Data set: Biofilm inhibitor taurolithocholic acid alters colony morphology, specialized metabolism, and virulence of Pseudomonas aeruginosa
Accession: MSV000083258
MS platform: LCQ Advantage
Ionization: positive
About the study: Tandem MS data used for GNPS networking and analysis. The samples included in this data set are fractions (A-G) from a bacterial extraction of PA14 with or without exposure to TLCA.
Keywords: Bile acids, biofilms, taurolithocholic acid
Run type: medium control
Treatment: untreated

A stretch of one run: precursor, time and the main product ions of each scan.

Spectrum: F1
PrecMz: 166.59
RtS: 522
productMz: [166.81, 164.94, 152.12, 149.75, 148.71, 147.36, 134.70, 120.57, 119.67, 106.47, 104.67, 96.40, 80.35, 74.90]
height: [100.0, 9.7, 13.1, 9.8, 50.9, 4.4, 3.0, 12.2, 5.6, 2.6, 6.2, 4.5, 3.3, 3.2]

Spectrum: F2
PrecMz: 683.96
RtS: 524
productMz: [683.78, 428.73, 358.41, 354.84]
height: [22.0, 100.0, 18.1, 4.6]

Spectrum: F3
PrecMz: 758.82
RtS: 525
productMz: [740.62, 503.81, 502.78, 429.62, 428.68, 414.82, 359.36, 358.24, 354.70, 312.53, 299.53, 298.48, 282.38, 280.85, 266.90, 238.35]
height: [6.3, 12.9, 100.0, 6.3, 43.0, 6.9, 4.1, 19.0, 8.2, 10.2, 11.8, 94.0, 6.9, 12.6, 5.3, 5.8]

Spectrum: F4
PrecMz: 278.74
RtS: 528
productMz: [278.65, 277.13, 263.92, 261.68, 260.61, 259.75, 250.53, 246.65, 242.74, 236.13, 232.63, 208.50, 204.66, 203.69, 202.01, 166.62, 162.58, 148.82, 146.70, 143.68, 94.68, 82.68]
height: [26.3, 4.8, 8.3, 5.1, 19.7, 5.7, 21.9, 20.6, 18.8, 13.9, 5.4, 4.4, 100.0, 6.8, 5.1, 96.0, 8.3, 92.3, 9.1, 8.6, 8.9, 5.1]

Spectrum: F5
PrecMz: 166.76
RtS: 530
productMz: [166.83, 152.40, 151.79, 149.66, 148.75, 138.88, 135.71, 134.73, 124.92, 120.92, 119.62, 108.48, 106.58, 104.79, 96.79]
height: [100.0, 12.8, 3.4, 3.5, 15.6, 0.8, 2.2, 7.0, 2.9, 5.3, 2.3, 1.9, 3.6, 6.8, 2.0]

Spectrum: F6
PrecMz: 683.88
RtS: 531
productMz: [683.81, 444.73, 428.71, 358.49, 354.68, 284.56]
height: [9.8, 5.1, 100.0, 17.8, 21.1, 7.2]

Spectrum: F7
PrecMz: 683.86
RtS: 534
productMz: [683.80, 666.76, 428.73, 358.23, 354.79, 284.81]
height: [14.9, 4.9, 100.0, 18.3, 7.5, 4.0]

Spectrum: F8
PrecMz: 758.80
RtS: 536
productMz: [758.72, 740.53, 503.77, 502.74, 429.69, 428.69, 359.45, 358.23, 356.79, 354.74, 324.97, 312.61, 299.46, 298.47, 282.65, 281.77, 280.87]
height: [6.7, 18.7, 22.6, 100.0, 26.2, 41.9, 14.1, 17.3, 4.6, 8.7, 4.8, 4.4, 13.3, 84.0, 5.5, 5.6, 12.8]

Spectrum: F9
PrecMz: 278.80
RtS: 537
productMz: [278.77, 266.71, 260.22, 246.75, 208.64, 204.47, 203.06, 166.65, 148.83]
height: [24.2, 4.1, 4.4, 4.5, 7.5, 100.0, 7.1, 48.9, 34.6]

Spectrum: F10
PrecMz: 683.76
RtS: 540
productMz: [684.15, 602.25, 428.75, 358.40, 354.50, 298.27, 238.09]
height: [8.4, 5.3, 100.0, 28.5, 6.9, 5.4, 5.3]

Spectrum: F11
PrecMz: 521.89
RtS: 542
productMz: [521.90, 409.58, 395.50, 333.68, 300.40]
height: [27.6, 100.0, 34.9, 11.5, 4.7]

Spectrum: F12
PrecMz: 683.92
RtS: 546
productMz: [683.78, 428.77, 358.19, 354.86]
height: [16.5, 100.0, 18.1, 4.9]

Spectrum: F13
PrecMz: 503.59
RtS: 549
productMz: [503.85, 497.22, 489.07, 471.77, 461.85, 460.16, 448.59, 444.92, 441.57, 422.19, 415.77, 390.91, 386.64, 358.64, 298.60]
height: [100.0, 24.0, 7.0, 9.0, 8.0, 53.3, 9.4, 4.8, 10.4, 6.4, 6.2, 22.8, 15.5, 11.1, 27.4]

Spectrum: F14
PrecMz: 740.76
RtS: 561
productMz: [740.85, 697.08, 695.53, 691.64, 681.43, 634.58, 624.97, 618.80, 590.72, 583.27, 581.69, 568.49, 511.80, 382.19, 281.13]
height: [100.0, 16.0, 42.0, 9.6, 76.3, 7.6, 41.4, 14.3, 18.8, 25.2, 61.1, 34.8, 14.7, 14.4, 45.5]

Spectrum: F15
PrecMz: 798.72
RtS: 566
productMz: [798.88, 767.93, 766.28, 760.60, 698.40, 690.94, 672.28, 595.11, 590.79, 589.70, 497.86, 440.07, 408.09, 380.38]
height: [100.0, 4.9, 15.8, 21.9, 12.0, 9.6, 34.3, 26.0, 27.6, 26.8, 26.3, 35.9, 13.5, 22.1]

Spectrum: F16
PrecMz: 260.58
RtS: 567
productMz: [260.87, 245.47, 242.51, 230.71, 225.53, 224.58, 216.41, 215.45, 214.85, 202.29, 200.85, 199.83, 190.78, 184.69, 102.10]
height: [71.3, 8.1, 100.0, 4.5, 6.1, 27.2, 4.2, 4.4, 6.9, 8.8, 8.2, 5.9, 9.5, 5.2, 6.4]

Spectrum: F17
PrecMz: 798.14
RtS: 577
productMz: [776.09, 767.41, 764.52, 754.89, 711.73, 691.60, 660.72, 660.02, 625.61, 546.10]
height: [14.7, 43.5, 57.2, 55.7, 24.5, 30.9, 100.0, 6.7, 41.0, 13.3]

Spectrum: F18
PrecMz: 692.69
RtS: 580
productMz: [692.99, 675.12, 609.56, 583.71, 578.83, 513.65, 434.53, 297.68, 273.27]
height: [90.8, 62.7, 47.8, 38.8, 100.0, 23.5, 11.5, 29.2, 34.4]

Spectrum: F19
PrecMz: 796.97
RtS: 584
productMz: [797.06, 783.85, 778.40, 708.94, 503.05, 471.18, 232.78]
height: [100.0, 12.3, 9.4, 5.9, 2.7, 31.9, 21.6]

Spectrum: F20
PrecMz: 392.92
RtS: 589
productMz: [392.56, 280.67, 279.67, 278.68, 261.40, 260.43, 259.17, 257.95, 167.75, 166.75, 150.79, 149.82, 148.81, 112.63]
height: [4.8, 8.0, 100.0, 63.8, 79.3, 38.5, 5.2, 4.7, 13.3, 39.1, 7.4, 62.0, 69.3, 6.9]

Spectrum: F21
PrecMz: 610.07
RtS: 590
productMz: [609.81, 592.58, 576.72, 565.17, 489.66, 386.41, 372.66, 370.58, 354.75, 353.85, 316.49, 298.48, 284.82]
height: [67.2, 20.0, 14.5, 4.3, 10.1, 11.8, 14.7, 25.7, 100.0, 6.0, 5.0, 5.7, 6.5]

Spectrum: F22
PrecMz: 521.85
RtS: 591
productMz: [521.80, 409.60, 395.57, 365.25, 350.97, 333.49, 297.55]
height: [20.7, 100.0, 35.7, 4.8, 7.2, 7.3, 5.2]

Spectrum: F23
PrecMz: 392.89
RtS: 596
productMz: [280.65, 279.69, 278.73, 261.43, 260.29, 167.66, 166.65, 150.74, 149.88, 148.82, 113.31]
height: [6.4, 100.0, 49.9, 68.5, 36.1, 8.6, 26.0, 6.0, 33.0, 58.9, 4.9]

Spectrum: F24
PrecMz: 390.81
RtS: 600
productMz: [278.66, 260.38, 166.61, 148.87, 112.37]
height: [91.9, 24.4, 47.6, 100.0, 5.2]

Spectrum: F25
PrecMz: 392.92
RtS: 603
productMz: [280.62, 279.65, 278.66, 262.35, 261.49, 260.48, 259.28, 258.43, 167.71, 166.65, 150.82, 149.87, 148.83, 113.46, 112.40]
height: [13.9, 100.0, 61.3, 5.6, 64.6, 44.7, 4.1, 4.1, 23.7, 28.2, 7.3, 33.4, 72.3, 4.2, 7.2]

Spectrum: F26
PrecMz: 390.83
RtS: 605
productMz: [278.62, 260.30, 166.64, 148.85, 112.71]
height: [86.6, 30.3, 41.6, 100.0, 4.6]

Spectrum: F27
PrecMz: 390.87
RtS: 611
productMz: [278.62, 260.32, 166.62, 148.85, 112.53]
height: [82.0, 23.5, 42.8, 100.0, 5.0]

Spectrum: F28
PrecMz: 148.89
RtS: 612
productMz: [148.84, 138.49, 134.46, 130.66, 120.07, 116.57, 114.59, 106.71]
height: [100.0, 1.4, 5.1, 1.9, 3.9, 12.7, 1.1, 1.5]

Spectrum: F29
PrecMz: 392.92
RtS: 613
productMz: [393.03, 280.68, 279.67, 278.77, 278.13, 261.43, 260.58, 259.77, 258.95, 167.71, 166.67, 149.85, 148.90, 113.64, 112.74]
height: [4.5, 21.4, 100.0, 55.8, 6.4, 53.3, 48.3, 9.3, 5.5, 19.8, 33.2, 28.4, 84.2, 6.1, 5.5]

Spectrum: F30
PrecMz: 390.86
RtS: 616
productMz: [278.63, 260.39, 259.52, 166.67, 148.85]
height: [83.1, 33.0, 4.3, 41.9, 100.0]
